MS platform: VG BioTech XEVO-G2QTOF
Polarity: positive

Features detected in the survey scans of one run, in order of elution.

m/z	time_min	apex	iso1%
195.993	10.36	1.3e2	-
186.982	10.36	3.3e2	-
94.044	10.36	1.8e2	-
188.958	10.39	2.9e2	-
160.981	10.39	1.6e2	-
112.519	10.39	3.3e2	-
171.149	10.39	1.3e2	-
169.973	10.39	1.2e2	-
131.533	10.40	2.5e2	-
113.100	10.40	1.5e2	-
141.983	10.40	2.2e2	-
128.107	10.40	1.9e2	-
110.016	10.40	1.7e2	-
354.408	10.40	1.2e2	-
101.073	10.40	1.2e2	-
141.987	10.41	1.7e2	-
256.914	10.41	1.5e2	-
195.996	10.42	1.6e2	-
178.988	10.42	1.3e2	-
156.990	10.43	2.7e2	-
286.909	10.43	1.6e2	-
163.038	10.44	3.1e2	-
313.272	10.44	1.6e2	-
182.963	10.44	2.0e2	-
130.048	10.44	2.2e2	-
149.931	10.44	1.5e2	-
255.225	10.44	1.5e2	-
148.061	10.45	2.1e2	-
158.003	10.45	1.4e2	-
142.991	10.45	1.3e2	-
106.086	10.46	1.4e2	-
297.240	10.47	1.4e2	-
99.511	10.47	1.3e2	-
190.958	10.48	1.7e2	-
132.530	10.48	1.6e2	-
301.212	10.48	2.8e2	-
182.985	10.48	2.7e2	-
255.214	10.49	3.4e2	-
179.992	10.49	1.1e2	-
301.218	10.49	3.1e2	-
255.208	10.49	3.1e2	-
163.036	10.49	2.7e2	-
171.146	10.49	1.7e2	-
255.228	10.49	1.4e2	-
140.995	10.50	3.1e2	-
267.269	10.50	2.2e2	-
149.025	10.50	1.8e2	-
158.959	10.50	1.3e2	-
182.960	10.50	2.5e2	-
279.233	10.50	1.6e2	-
313.269	10.50	1.5e2	-
147.933	10.50	1.9e2	-
148.058	10.50	1.6e2	-
167.998	10.50	1.4e2	-
154.990	10.50	1.2e2	-
188.955	10.51	2.5e2	-
284.915	10.51	1.7e2	-
313.276	10.51	1.7e2	-
176.951	10.51	1.2e2	-
195.990	10.51	1.2e2	-
174.955	10.52	1.4e2	-
267.265	10.52	1.9e2	-
188.959	10.52	1.8e2	-
149.933	10.52	1.5e2	-
284.264	10.52	1.4e2	-
279.228	10.52	1.3e2	-
85.076	10.53	2.1e2	-
141.981	10.53	3.4e2	-
91.505	10.56	2.6e2	-
109.520	10.56	2.0e2	-
142.989	10.56	1.5e2	-
178.993	10.57	1.4e2	-
171.150	10.57	1.1e2	-
163.038	10.57	2.9e2	-
188.963	10.57	1.6e2	-
112.519	10.57	2.9e2	-
281.244	10.58	1.1e2	-
182.964	10.58	1.8e2	-
267.270	10.59	2.1e2	-
255.229	10.59	2.1e2	-
178.988	10.59	1.5e2	-
154.988	10.59	1.2e2	-
132.529	10.59	1.2e2	-
91.503	10.59	1.6e2	-
141.983	10.59	1.5e2	-
147.930	10.60	1.1e2	-
284.910	10.60	2.5e2	-
190.961	10.60	1.5e2	-
149.929	10.61	1.9e2	-
89.505	10.61	1.6e2	-
149.022	10.61	1.3e2	-
186.981	10.61	3.2e2	-
178.992	10.61	1.5e2	-
131.534	10.62	2.6e2	-
281.247	10.62	1.8e2	-
141.979	10.62	1.7e2	-
284.914	10.62	2.4e2	-
190.956	10.62	2.3e2	-
142.118	10.62	1.1e2	-
182.960	10.62	2.1e2	-
255.212	10.62	1.3e2	-
267.267	10.63	2.0e2	-
110.520	10.63	1.3e2	-
185.990	10.63	1.2e2	-
91.505	10.63	2.7e2	-
141.957	10.63	1.3e2	-
225.171	10.64	1.1e2	-
284.910	10.64	2.3e2	-
255.232	10.64	1.8e2	-
101.071	10.64	1.7e2	-
284.270	10.64	1.3e2	-
256.912	10.65	1.7e2	-
131.536	10.65	1.5e2	-
114.017	10.65	1.2e2	-
265.256	10.66	1.3e2	-
102.126	10.66	1.2e2	-
286.902	10.66	1.2e2	-
89.507	10.66	2.2e2	-
182.985	10.66	1.5e2	-
241.213	10.66	1.3e2	-
185.984	10.66	1.1e2	-
188.957	10.67	1.5e2	-
140.995	10.68	2.5e2	-
128.105	10.68	2.0e2	-
158.985	10.68	1.3e2	-
181.987	10.68	1.2e2	-
109.523	10.68	1.1e2	-
284.915	10.69	2.1e2	-
109.521	10.69	1.7e2	-
149.933	10.69	1.4e2	-
132.532	10.70	1.5e2	-
156.995	10.70	1.2e2	-
85.074	10.70	2.4e2	-
140.999	10.70	1.7e2	-
160.981	10.70	1.4e2	-
91.504	10.70	2.8e2	-
112.519	10.71	3.0e2	-
284.908	10.71	2.2e2	-
114.015	10.71	1.6e2	-
226.187	10.71	1.3e2	-
171.151	10.74	2.3e2	-
195.992	10.74	1.8e2	-
158.962	10.74	1.7e2	-
147.932	10.74	1.5e2	-
141.982	10.75	3.3e2	-
165.983	10.75	1.6e2	-
182.963	10.75	2.4e2	-
156.991	10.75	2.3e2	-
131.533	10.75	3.1e2	-
149.930	10.75	1.6e2	-
140.995	10.77	2.0e2	-
263.238	10.77	1.4e2	-
153.129	10.77	1.2e2	-
267.266	10.77	3.4e2	-
284.915	10.77	2.2e2	-
268.270	10.77	1.4e2	-
354.416	10.77	1.3e2	-
91.502	10.77	1.9e2	-
174.957	10.77	1.1e2	-
279.097	10.78	1.1e2	-
190.960	10.78	1.7e2	-
171.145	10.78	1.8e2	-
131.535	10.78	1.2e2	-
182.985	10.80	1.8e2	-
131.531	10.80	1.7e2	-
223.985	10.80	2.2e2	-
163.040	10.81	1.4e2	-
154.989	10.82	2.0e2	-
407.331	10.82	1.6e2	-
524.373	10.82	1.4e2	-
241.883	10.83	2.3e2	-
363.317	10.83	2.3e2	-
363.310	10.83	2.0e2	-
489.320	10.83	1.2e2	-
265.251	10.84	2.5e2	-
241.219	10.84	1.9e2	-
225.161	10.84	1.1e2	-
263.237	10.84	2.7e2	-
225.173	10.84	2.1e2	-
363.303	10.84	1.9e2	-
635.412	10.84	1.5e2	-
607.247	10.84	1.2e2	-
280.268	10.85	2.6e2	-
153.139	10.85	1.6e2	-
184.134	10.85	1.1e2	-
182.961	10.86	2.7e2	-
249.257	10.87	3.4e2	-
90.504	10.87	1.6e2	-
511.263	10.87	1.1e2	-
153.129	10.87	3.9e2	-
281.257	10.87	3.8e2	-
182.962	10.87	1.9e2	-
285.271	10.87	1.4e2	-
301.216	10.87	1.3e2	-
336.323	10.87	1.1e2	-
81.070	10.87	1.1e2	-
465.375	10.90	3.0e2	-
723.465	10.90	2.6e2	37
509.407	10.90	2.2e2	-
746.560	10.90	2.1e2	-
